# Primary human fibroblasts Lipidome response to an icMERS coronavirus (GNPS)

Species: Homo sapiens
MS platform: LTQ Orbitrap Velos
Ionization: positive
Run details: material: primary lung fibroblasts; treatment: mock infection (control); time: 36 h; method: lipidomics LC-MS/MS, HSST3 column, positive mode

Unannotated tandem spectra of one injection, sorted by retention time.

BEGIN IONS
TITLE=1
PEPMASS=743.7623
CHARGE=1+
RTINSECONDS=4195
725.8662 999
707.8523 111
725.1204 83
323.2663 81
449.4774 72
365.3976 70
687.7885 70
351.3904 68
393.3898 68
421.4185 62
685.7988 61
435.4168 60
673.7684 60
655.8270 60
407.4330 59
519.5858 59
309.3299 56
683.8561 54
END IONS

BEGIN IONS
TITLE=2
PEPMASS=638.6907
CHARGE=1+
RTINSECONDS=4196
620.7900 999
621.7887 388
619.9700 305
582.5106 234
606.8094 126
550.8359 107
400.4337 105
578.6440 102
580.6672 99
575.8765 96
283.3040 91
592.7252 86
484.6896 71
328.3800 71
583.4631 71
608.7724 55
602.8586 50
562.5947 48
END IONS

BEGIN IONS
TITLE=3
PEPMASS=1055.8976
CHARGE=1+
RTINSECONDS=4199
1038.1919 999
996.2731 437
1037.3536 367
1020.1019 292
1039.1007 268
998.1234 236
785.8480 167
982.2258 144
997.0435 142
1019.2561 137
757.7974 131
968.2625 108
1024.0752 107
999.1569 103
465.4908 95
603.7428 91
532.4697 90
995.5490 86
END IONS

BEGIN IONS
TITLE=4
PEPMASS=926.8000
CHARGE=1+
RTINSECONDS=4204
909.9319 999
578.6617 248
909.0338 240
579.6646 208
626.6647 174
627.6468 161
653.6936 151
652.6967 137
577.6593 110
625.6770 65
604.6824 61
908.3047 52
891.9674 52
605.6797 52
651.7058 35
603.6639 31
END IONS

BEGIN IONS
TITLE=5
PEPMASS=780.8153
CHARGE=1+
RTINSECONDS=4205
762.9067 999
655.5492 790
745.8236 357
763.8514 288
721.7146 263
639.6359 213
392.3745 191
715.9180 169
761.9630 133
654.6305 131
389.2653 120
697.9866 97
709.9386 88
724.8213 81
728.1082 78
723.8861 76
723.0441 76
673.9309 75
END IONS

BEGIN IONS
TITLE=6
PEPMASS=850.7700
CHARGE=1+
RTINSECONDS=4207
551.6174 999
550.6533 966
579.6378 858
577.6635 846
578.6450 720
576.6762 543
833.9000 478
549.6613 340
605.6454 280
604.6434 188
575.6497 157
552.6052 107
553.6134 92
833.2520 83
522.6082 72
523.5876 69
603.6794 57
521.7206 41
END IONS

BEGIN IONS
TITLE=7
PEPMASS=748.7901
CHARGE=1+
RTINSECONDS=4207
184.0731 999
674.7520 32
END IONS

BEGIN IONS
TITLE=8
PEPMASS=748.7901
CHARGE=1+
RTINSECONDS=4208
713.9038 999
731.9048 341
730.9351 252
695.8949 99
184.0826 82
713.1123 68
364.3384 65
674.9092 51
607.7087 34
END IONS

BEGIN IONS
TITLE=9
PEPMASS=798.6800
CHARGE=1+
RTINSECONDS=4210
578.6031 999
525.5991 433
524.6044 371
553.6450 271
552.7438 200
523.5901 133
781.0206 75
538.6208 63
781.9825 49
579.5881 45
496.5550 45
497.5916 45
551.6250 38
END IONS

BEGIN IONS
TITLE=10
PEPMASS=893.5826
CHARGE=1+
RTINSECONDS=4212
519.5651 999
501.5893 707
876.0454 168
875.3784 131
339.9932 110
876.7053 95
580.7770 75
623.5869 73
837.9238 32
END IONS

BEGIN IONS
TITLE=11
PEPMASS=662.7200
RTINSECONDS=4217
340.3992 999
284.3205 766
645.7895 749
356.4106 592
644.7940 480
627.7477 70
312.3893 60
338.4002 46
626.8740 40
632.8391 40
END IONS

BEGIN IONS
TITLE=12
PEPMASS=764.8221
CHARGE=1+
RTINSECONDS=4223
747.8666 999
746.9260 822
729.8837 447
623.5474 158
746.3032 148
711.8871 98
689.8434 83
708.8151 81
378.3566 57
579.7454 51
728.8859 49
688.8802 36
705.0913 34
701.7982 34
685.8046 32
709.7208 32
END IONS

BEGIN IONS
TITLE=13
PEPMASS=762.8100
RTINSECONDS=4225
184.0731 999
185.0767 103
186.0773 44
END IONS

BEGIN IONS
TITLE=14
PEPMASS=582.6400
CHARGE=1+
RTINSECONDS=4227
582.6356 999
563.9354 346
564.9526 15
END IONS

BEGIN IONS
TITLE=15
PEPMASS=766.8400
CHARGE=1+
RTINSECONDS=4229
748.9348 999
731.8741 139
749.9357 107
625.6862 98
730.8967 89
711.7437 34
END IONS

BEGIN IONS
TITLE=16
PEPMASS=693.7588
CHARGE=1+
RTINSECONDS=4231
676.7896 999
675.7030 457
647.8338 136
633.7282 49
658.7596 44
338.4133 36
637.7841 30
END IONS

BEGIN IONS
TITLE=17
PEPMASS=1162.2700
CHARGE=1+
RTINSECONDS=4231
581.6412 999
582.6445 503
580.6383 500
END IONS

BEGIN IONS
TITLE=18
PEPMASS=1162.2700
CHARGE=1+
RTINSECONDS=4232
581.7654 999
582.7357 501
580.8110 499
1162.2539 35
END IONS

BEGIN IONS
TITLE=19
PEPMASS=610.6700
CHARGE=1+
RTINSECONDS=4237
592.0709 999
353.7329 146
352.7229 102
592.9490 42
END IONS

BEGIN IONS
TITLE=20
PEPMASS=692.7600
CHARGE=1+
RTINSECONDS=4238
675.8465 999
675.0598 303
674.0298 48
END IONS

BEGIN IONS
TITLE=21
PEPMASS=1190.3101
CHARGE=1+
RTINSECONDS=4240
581.6413 999
609.6726 944
610.6761 518
580.6383 490
608.6687 451
582.6447 438
296.3305 31
END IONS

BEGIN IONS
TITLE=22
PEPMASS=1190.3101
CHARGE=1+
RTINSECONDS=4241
609.8182 999
581.7957 921
610.7686 514
580.8508 505
608.8450 488
582.7621 423
END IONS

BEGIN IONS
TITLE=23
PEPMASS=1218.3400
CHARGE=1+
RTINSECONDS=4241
609.6721 999
610.6755 956
608.6685 339
611.6786 318
296.3307 110
297.3342 103
353.3958 101
352.3936 72
591.6628 64
592.6655 54
298.3368 39
354.4002 37
END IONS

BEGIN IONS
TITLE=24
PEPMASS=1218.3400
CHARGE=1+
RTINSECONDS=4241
609.8986 999
609.1309 744
610.7493 478
END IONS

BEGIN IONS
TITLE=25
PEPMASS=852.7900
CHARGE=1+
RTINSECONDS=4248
579.6270 999
578.6660 849
553.6172 573
552.6301 555
551.6538 266
577.7112 248
835.9387 159
607.6555 78
550.6588 77
580.6166 61
581.6377 54
835.3232 49
606.6803 39
END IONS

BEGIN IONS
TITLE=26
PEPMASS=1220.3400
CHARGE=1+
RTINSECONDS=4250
610.6755 999
611.6790 705
609.6720 685
608.6685 179
612.6820 163
END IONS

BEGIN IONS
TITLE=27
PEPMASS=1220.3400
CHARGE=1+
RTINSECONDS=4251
610.8177 999
609.8621 681
611.7939 678
612.7663 182
608.8682 164
END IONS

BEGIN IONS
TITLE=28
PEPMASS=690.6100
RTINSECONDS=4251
97.1011 999
111.1166 980
109.1011 968
123.1167 885
284.2940 778
95.0857 764
184.0731 759
690.6071 756
151.1487 659
672.7046 573
340.3590 427
312.3235 407
632.6874 406
268.2986 356
106.8872 343
391.8327 327
272.2845 313
523.4139 306
END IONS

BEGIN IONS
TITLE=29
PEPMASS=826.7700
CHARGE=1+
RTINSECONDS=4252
553.5775 999
552.6332 894
551.6780 266
524.5796 124
581.6123 121
525.5729 114
580.6171 79
523.5824 43
554.2942 35
END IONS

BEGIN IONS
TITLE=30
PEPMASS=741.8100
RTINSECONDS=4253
610.6755 999
609.6716 352
132.1380 166
608.6705 53
133.1413 51
END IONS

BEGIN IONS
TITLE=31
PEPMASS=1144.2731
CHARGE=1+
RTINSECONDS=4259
1126.3221 999
892.7793 465
608.8455 387
891.7797 369
1127.2217 319
1084.3296 306
1086.1355 174
1087.9899 161
1112.3325 157
563.5691 149
1102.1696 147
984.2340 126
1102.9016 120
1134.8936 111
909.6749 106
536.8240 102
1100.6677 102
1060.6019 101
END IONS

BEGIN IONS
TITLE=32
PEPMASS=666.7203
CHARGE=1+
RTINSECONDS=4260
357.3914 999
356.3888 694
358.3936 412
311.2942 378
353.3965 342
338.3787 331
610.4532 227
352.3943 211
648.7291 199
354.3994 129
310.3456 115
282.3152 114
339.3789 113
554.3968 105
497.2661 97
554.3397 94
379.9721 84
106.8894 83
END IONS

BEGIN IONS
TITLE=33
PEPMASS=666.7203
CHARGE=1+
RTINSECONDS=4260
648.7795 999
610.5699 938
649.8033 726
647.9927 506
480.6620 376
609.5657 294
631.6303 287
606.6582 224
554.6693 191
578.7055 170
339.4204 137
592.8195 116
282.3320 113
607.9271 102
608.8422 93
620.7976 85
414.6954 77
340.4207 73
END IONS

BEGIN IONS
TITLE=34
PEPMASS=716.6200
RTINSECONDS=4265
370.3733 999
371.3430 698
698.8334 574
699.7272 559
369.3938 452
697.8494 345
575.6099 159
392.4561 74
656.9203 50
434.4468 50
602.8397 42
378.4170 36
658.8928 32
END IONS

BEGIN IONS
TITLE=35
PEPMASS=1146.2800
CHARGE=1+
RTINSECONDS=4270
608.7356 999
538.6785 455
594.8012 110
1128.2449 98
552.8550 83
893.6283 40
580.8143 34
END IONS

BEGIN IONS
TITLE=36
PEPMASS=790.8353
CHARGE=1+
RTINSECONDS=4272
184.0732 999
185.0767 143
123.1170 57
716.7971 56
109.1014 47
186.0771 44
95.0855 36
97.1014 32
END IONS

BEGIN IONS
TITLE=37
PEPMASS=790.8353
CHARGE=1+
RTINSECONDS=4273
755.9032 999
773.9144 288
605.6258 221
772.9352 132
737.8912 87
716.9528 35
END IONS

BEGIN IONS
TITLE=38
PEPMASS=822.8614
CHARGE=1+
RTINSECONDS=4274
549.5686 999
551.5703 578
523.6464 500
804.8730 451
577.6265 435
805.8745 284
766.9108 197
184.0580 153
758.0413 127
696.8121 99
787.9600 83
521.6764 68
697.8363 65
769.9321 58
764.7842 51
522.6848 51
734.9747 46
537.7044 44
END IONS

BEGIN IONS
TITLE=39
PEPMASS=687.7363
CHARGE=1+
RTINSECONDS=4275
669.8228 999
631.8918 152
505.7042 148
561.6988 146
589.8447 143
603.8042 121
575.7078 120
617.7944 117
463.6800 112
547.7302 109
477.6540 102
519.7418 99
432.2922 97
393.4313 91
491.6533 91
431.2711 89
661.0069 76
533.6541 72
END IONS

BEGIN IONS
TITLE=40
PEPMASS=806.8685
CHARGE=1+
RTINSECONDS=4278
184.0731 999
534.5974 170
640.6732 155
788.8592 132
437.1434 118
438.1510 117
185.0766 58
217.1221 54
124.9997 50
123.1166 48
282.3140 38
109.1009 37
97.1013 37
538.5898 36
95.0858 35
106.8820 30
END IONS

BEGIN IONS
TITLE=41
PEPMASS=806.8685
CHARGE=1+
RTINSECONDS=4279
788.8461 999
789.9283 790
772.0051 483
753.9470 163
184.0105 146
747.7228 128
640.7828 120
731.1252 107
770.8501 103
437.1032 99
438.1883 83
750.9728 68
748.8901 60
721.7369 47
732.7898 45
538.4976 43
549.6378 42
751.8385 42
END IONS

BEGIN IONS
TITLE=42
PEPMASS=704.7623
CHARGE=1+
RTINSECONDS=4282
687.8417 999
686.8583 574
340.3650 510
579.4083 499
380.4277 443
284.3033 356
686.0918 180
669.8131 128
668.8381 84
320.3378 73
184.1080 69
362.3679 63
563.6567 54
646.7687 53
453.2933 47
648.6829 35
END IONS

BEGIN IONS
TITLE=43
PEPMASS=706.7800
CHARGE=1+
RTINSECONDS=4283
689.8710 999
689.0737 314
580.4875 158
688.3209 116
284.3274 61
579.4336 58
671.9386 44
184.0564 41
300.3379 39
342.3965 31
END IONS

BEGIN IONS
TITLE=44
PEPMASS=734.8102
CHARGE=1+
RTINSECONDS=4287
717.8483 999
715.9169 388
716.9171 368
184.0084 106
356.3839 55
678.7899 44
END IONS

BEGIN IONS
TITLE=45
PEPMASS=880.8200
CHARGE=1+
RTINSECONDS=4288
579.6652 999
578.6776 776
607.6461 765
581.6729 757
580.6644 742
606.6805 588
577.7120 247
863.9337 220
605.6881 158
552.6374 88
553.6329 84
863.0558 81
551.6428 50
635.7280 34
862.1403 31
END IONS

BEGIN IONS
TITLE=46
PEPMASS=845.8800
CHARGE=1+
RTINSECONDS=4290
827.9442 999
828.8994 232
818.0740 139
809.9756 109
811.0322 105
184.0713 103
785.8462 99
561.7279 81
719.6547 65
800.0143 63
593.3790 53
690.7019 52
813.8818 50
789.8187 43
594.4421 40
575.6953 40
786.8383 40
577.6447 39
END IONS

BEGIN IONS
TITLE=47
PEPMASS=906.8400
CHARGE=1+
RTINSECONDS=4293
607.6498 999
606.6834 977
605.6868 751
604.7040 480
889.9592 391
578.6602 309
579.6406 291
633.6981 260
632.7015 190
577.6632 177
603.7141 127
661.7163 96
889.0989 88
635.7242 81
634.6929 70
660.7524 70
550.6326 69
608.3440 69
END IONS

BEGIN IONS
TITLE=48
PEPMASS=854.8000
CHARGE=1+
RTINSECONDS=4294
581.6646 999
580.7028 844
552.6704 663
553.6510 645
579.6973 240
551.6611 207
837.0297 33
609.8234 30
END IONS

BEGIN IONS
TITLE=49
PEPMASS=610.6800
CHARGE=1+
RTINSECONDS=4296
591.9554 999
592.9469 53
END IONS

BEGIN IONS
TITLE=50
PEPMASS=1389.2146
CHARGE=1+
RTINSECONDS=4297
1372.6735 999
763.7725 907
1371.8069 891
765.8059 855
753.8341 765
1303.1718 596
737.6361 500
1330.5063 465
1030.1864 464
812.8716 439
605.6105 428
762.9392 406
782.1219 388
755.9196 384
1080.3527 369
729.9305 360
740.5917 359
767.9329 350
END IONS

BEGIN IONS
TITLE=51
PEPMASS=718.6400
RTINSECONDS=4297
370.3781 999
371.3744 567
369.3759 395
701.7355 320
577.6684 238
700.8359 236
699.8463 110
351.1696 61
683.9650 41
521.6779 34
184.0594 31
END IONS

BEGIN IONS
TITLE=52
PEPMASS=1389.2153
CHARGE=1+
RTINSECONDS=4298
1371.4734 999
762.7391 707
764.8469 541
780.5959 505
766.0991 491
738.6526 447
1357.5402 386
766.7930 384
754.6489 352
785.7570 345
784.7312 319
1343.3213 317
1370.5138 305
782.8296 298
1256.5846 284
806.8883 252
605.8015 247
1372.5403 230
END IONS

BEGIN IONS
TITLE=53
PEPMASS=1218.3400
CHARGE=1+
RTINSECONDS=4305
609.6725 999
610.6761 505
608.6687 502
END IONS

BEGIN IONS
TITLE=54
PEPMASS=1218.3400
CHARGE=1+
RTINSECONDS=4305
609.8407 999
608.8876 517
610.7753 494
END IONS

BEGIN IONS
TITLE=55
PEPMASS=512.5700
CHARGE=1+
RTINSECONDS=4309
358.3947 999
357.3915 946
356.3875 211
340.3846 87
339.3827 67
283.2644 34
END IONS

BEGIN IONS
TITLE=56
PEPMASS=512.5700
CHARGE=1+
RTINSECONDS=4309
359.1587 999
495.5250 226
494.4333 156
327.3459 50
360.3949 49
452.4186 36
423.7894 35
END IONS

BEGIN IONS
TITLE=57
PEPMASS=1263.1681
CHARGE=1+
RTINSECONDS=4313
1246.4677 999
653.7733 584
652.8164 378
1204.4333 315
639.7203 300
638.7207 300
1234.3931 197
680.7498 169
681.8000 163
1206.3567 126
1247.2860 117
1220.5618 117
1190.2805 102
637.7859 95
1134.3993 90
1235.5048 82
1208.4125 75
611.6945 75
END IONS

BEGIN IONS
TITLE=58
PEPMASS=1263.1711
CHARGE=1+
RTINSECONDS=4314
1245.5029 999
652.6707 908
638.6905 775
680.7827 583
1203.3682 207
610.6455 197
636.6664 191
653.7773 162
1233.1451 141
654.7421 139
624.7594 114
1227.4788 111
995.9005 94
680.1758 92
802.6610 90
1246.3365 90
1244.4047 88
1007.8253 77
END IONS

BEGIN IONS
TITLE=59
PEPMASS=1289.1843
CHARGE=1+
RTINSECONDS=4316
1271.4136 999
680.7437 603
652.6386 496
678.6960 374
654.6121 295
638.6456 284
706.6703 264
653.6781 256
907.8748 228
725.4215 226
1229.4219 217
681.8011 212
1088.6508 208
1253.2938 195
1272.3711 185
543.4318 172
666.6575 135
712.8009 126
END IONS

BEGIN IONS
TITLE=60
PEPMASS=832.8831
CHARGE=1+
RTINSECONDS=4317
797.9745 999
814.9154 381
815.9468 254
779.9362 91
797.0293 89
758.9532 78
355.0538 65
548.6705 34
706.6746 33
566.7751 31
END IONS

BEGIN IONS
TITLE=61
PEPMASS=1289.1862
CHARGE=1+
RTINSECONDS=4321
680.5731 999
708.6071 224
582.5956 164
694.5972 85
1155.8746 72
213.9465 70
440.8438 68
434.8309 67
925.4227 66
983.8293 66
106.8881 66
806.4466 65
553.5845 64
165.0680 63
377.3670 62
430.3071 60
649.5044 58
422.7428 57
END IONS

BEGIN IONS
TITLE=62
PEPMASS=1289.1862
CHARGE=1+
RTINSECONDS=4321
680.7262 999
708.7682 160
1273.5027 149
652.8079 72
681.7822 61
1274.4072 38
694.7976 35
666.7297 33
END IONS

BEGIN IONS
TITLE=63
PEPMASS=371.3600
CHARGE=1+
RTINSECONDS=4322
245.2030 999
244.2752 841
259.2287 720
289.3556 634
258.2942 628
260.2113 613
261.2455 605
216.1445 477
230.1848 470
275.3380 461
162.0916 430
288.2887 422
217.2362 392
234.2318 384
148.0547 362
315.2727 357
204.1309 353
274.2629 350
END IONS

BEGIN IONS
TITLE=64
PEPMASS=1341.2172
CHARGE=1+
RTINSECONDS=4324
734.8344 999
763.0115 968
1324.6764 763
737.8551 574
1282.2323 397
765.8822 361
736.8624 264
735.7383 231
708.7563 231
1284.3220 222
1323.9354 219
764.7587 217
715.7682 193
608.7413 187
739.8998 186
1060.2483 181
766.6375 180
706.7609 174
END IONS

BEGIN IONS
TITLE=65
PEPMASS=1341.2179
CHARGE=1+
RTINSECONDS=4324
734.8180 999
737.7809 771
1323.5173 723
736.8113 676
738.9044 531
1281.4624 402
766.8776 400
765.9462 365
712.7999 365
764.8876 342
706.7786 305
1324.5645 270
1267.6101 246
778.7445 220
731.3539 219
756.6536 191
780.8933 189
994.3207 176
END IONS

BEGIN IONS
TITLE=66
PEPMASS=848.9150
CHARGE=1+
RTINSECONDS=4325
832.0176 999
830.9117 664
549.5212 537
814.0114 454
575.5725 435
577.6036 401
551.6577 216
796.0345 134
812.9562 80
603.6757 77
788.7628 66
793.8075 60
184.0943 60
723.8014 57
722.7256 50
773.0485 49
792.7985 48
772.3932 43
END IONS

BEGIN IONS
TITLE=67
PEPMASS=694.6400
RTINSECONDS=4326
370.3985 999
677.8287 806
371.4022 553
369.3992 465
676.7956 415
327.3004 108
675.9172 103
338.3240 99
634.7131 81
638.7998 73
566.7809 62
636.6836 57
662.8339 56
618.7615 48
372.3616 48
365.4464 47
630.8342 47
648.8953 45
END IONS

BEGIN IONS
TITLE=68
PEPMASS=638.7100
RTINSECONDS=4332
619.9952 999
620.9203 76
END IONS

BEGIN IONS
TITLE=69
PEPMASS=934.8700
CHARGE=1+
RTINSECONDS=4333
607.6967 999
606.7111 943
605.7393 716
635.7271 670
634.7394 667
661.7407 637
918.0271 583
578.6836 525
660.7719 453
579.6713 444
633.7311 420
689.7941 397
688.7797 249
577.7046 207
917.1853 197
632.7391 194
604.7097 130
659.7711 120
END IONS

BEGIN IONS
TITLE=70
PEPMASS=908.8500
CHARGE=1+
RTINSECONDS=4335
607.6688 999
606.7002 832
609.6853 340
608.6786 321
635.6951 274
605.7281 229
634.7266 189
579.6709 188
891.9982 124
580.6838 104
578.6627 102
581.6768 90
891.2185 58
633.6964 52
577.6812 47
552.6229 45
553.6467 39
END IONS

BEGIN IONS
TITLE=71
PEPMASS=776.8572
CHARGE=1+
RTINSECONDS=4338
759.9380 999
759.1433 319
758.4011 93
392.3586 54
370.4182 42
END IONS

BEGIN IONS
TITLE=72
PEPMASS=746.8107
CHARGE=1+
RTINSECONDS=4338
184.0730 999
746.8080 642
109.1010 60
340.3572 56
450.3451 50
111.1170 47
123.1167 45
97.1012 41
284.2939 36
95.0855 36
449.3381 34
728.7702 32
605.5505 31
END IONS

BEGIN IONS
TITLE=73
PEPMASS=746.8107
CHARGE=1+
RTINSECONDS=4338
729.9653 999
728.8823 771
605.6340 643
184.0517 252
712.0015 168
450.4098 166
690.7462 124
449.4349 120
477.5303 106
710.9373 91
476.5235 75
379.3077 74
716.9033 65
686.8845 61
547.4510 57
620.6050 51
564.8480 49
691.8411 49
END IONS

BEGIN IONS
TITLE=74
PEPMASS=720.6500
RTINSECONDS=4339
184.0729 999
300.3254 215
356.3885 199
338.3771 124
97.1013 67
351.2269 59
352.2352 53
353.2412 48
352.3574 45
566.5831 42
216.2330 40
109.1007 40
594.3703 35
328.3611 34
464.7654 33
394.4138 32
340.3607 31
167.0393 30
END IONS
